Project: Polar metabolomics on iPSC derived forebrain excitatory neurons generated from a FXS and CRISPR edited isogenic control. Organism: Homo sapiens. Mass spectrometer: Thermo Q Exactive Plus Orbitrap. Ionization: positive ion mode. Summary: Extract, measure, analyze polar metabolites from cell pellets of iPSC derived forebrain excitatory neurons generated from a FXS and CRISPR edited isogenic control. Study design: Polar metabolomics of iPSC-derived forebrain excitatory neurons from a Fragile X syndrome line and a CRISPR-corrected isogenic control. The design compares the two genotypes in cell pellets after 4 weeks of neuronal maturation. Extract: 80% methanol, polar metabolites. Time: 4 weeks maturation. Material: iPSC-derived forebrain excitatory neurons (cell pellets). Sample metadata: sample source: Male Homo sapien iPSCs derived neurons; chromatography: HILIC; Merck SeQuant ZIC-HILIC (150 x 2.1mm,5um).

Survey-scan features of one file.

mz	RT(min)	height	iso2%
105.070	2.06	5.2e6	-
267.122	2.06	3.1e6	-
243.183	2.06	2.5e6	-
121.065	2.06	2.0e6	-
119.049	2.06	1.9e6	-
118.065	2.06	9.9e5	-
281.102	2.06	8.7e5	-
369.169	2.06	7.8e5	-
265.107	2.06	5.4e5	-
219.138	2.08	2.6e6	-
283.117	2.08	2.6e6	-
520.509	2.08	1.8e6	-
736.575	2.08	1.1e6	-
98.984	2.08	9.8e5	-
403.175	2.08	9.7e5	-
228.196	2.08	8.7e5	-
97.065	2.08	8.1e5	-
532.340	2.08	7.0e5	-
111.081	2.08	6.6e5	-
97.028	2.08	5.2e5	-
95.086	2.08	5.0e5	-
470.143	2.11	1.9e8	4
206.104	2.11	3.3e7	-
265.047	2.11	8.8e6	-
703.574	2.11	3.9e6	12
316.212	2.11	2.7e6	-
530.324	2.11	2.5e6	-
492.125	2.11	1.3e6	-
298.186	2.11	9.8e5	-
237.133	2.11	6.4e5	-
207.101	2.11	6.3e5	-
528.308	2.11	6.0e5	-
117.535	2.11	5.2e5	-
136.062	2.13	1.1e7	-
939.279	2.13	5.0e6	12
502.293	2.13	3.3e6	-
254.160	2.13	1.9e6	-
401.159	2.13	9.0e5	-
176.995	2.13	5.4e5	-
284.206	2.15	1.9e8	1
267.180	2.15	1.3e7	1
328.233	2.15	2.5e6	-
255.159	2.15	1.4e6	-
269.138	2.15	6.2e5	-
240.180	2.18	3.9e8	1
223.154	2.18	1.0e8	1
103.076	2.18	2.7e7	-
147.102	2.18	1.3e7	-
268.212	2.18	4.9e6	-
133.086	2.18	1.7e6	-
191.128	2.18	1.7e6	-
241.178	2.18	1.4e6	-
241.164	2.18	1.2e6	-
312.238	2.18	1.1e6	-
177.112	2.18	1.0e6	-
731.606	2.18	9.7e5	-
254.196	2.18	5.6e5	-
161.128	2.18	5.5e5	-
205.155	2.18	5.1e5	-
245.136	2.22	2.2e6	-
522.356	2.22	9.5e5	-
544.339	2.22	7.1e5	-
524.371	2.22	6.9e5	-
261.110	2.22	5.3e5	-
520.340	2.25	1.2e6	-
115.076	2.25	5.9e5	-
496.340	2.27	1.9e6	-
123.081	2.27	1.4e6	-
86.097	2.30	8.6e6	-
289.162	2.30	3.4e6	-
177.127	2.30	2.0e6	-
253.164	2.32	4.1e6	-
270.191	2.32	2.9e6	-
226.165	2.34	6.7e6	-
275.146	2.34	6.2e5	-
130.086	2.34	5.3e5	-
209.138	2.37	4.6e7	1
104.107	2.37	1.0e7	-
226.180	2.37	5.7e6	-
231.120	2.37	3.7e6	-
244.191	2.37	2.0e6	-
89.060	2.37	1.1e6	-
163.112	2.37	6.9e5	-
432.280	2.37	5.8e5	-
165.031	2.39	1.9e6	-
305.136	2.39	1.1e6	-
309.148	2.39	9.8e5	-
388.254	2.39	6.7e5	-
247.094	2.39	6.2e5	-
417.154	2.39	5.8e5	-
343.295	2.39	5.2e5	-
86.097	2.44	8.2e6	-
165.112	2.44	2.3e6	-
344.228	2.44	5.8e5	-
302.196	2.49	2.1e6	-
174.149	2.49	1.1e6	-
283.175	2.49	5.7e5	-
239.149	2.51	1.5e6	-
192.159	2.51	9.0e5	-
239.139	2.51	8.8e5	-
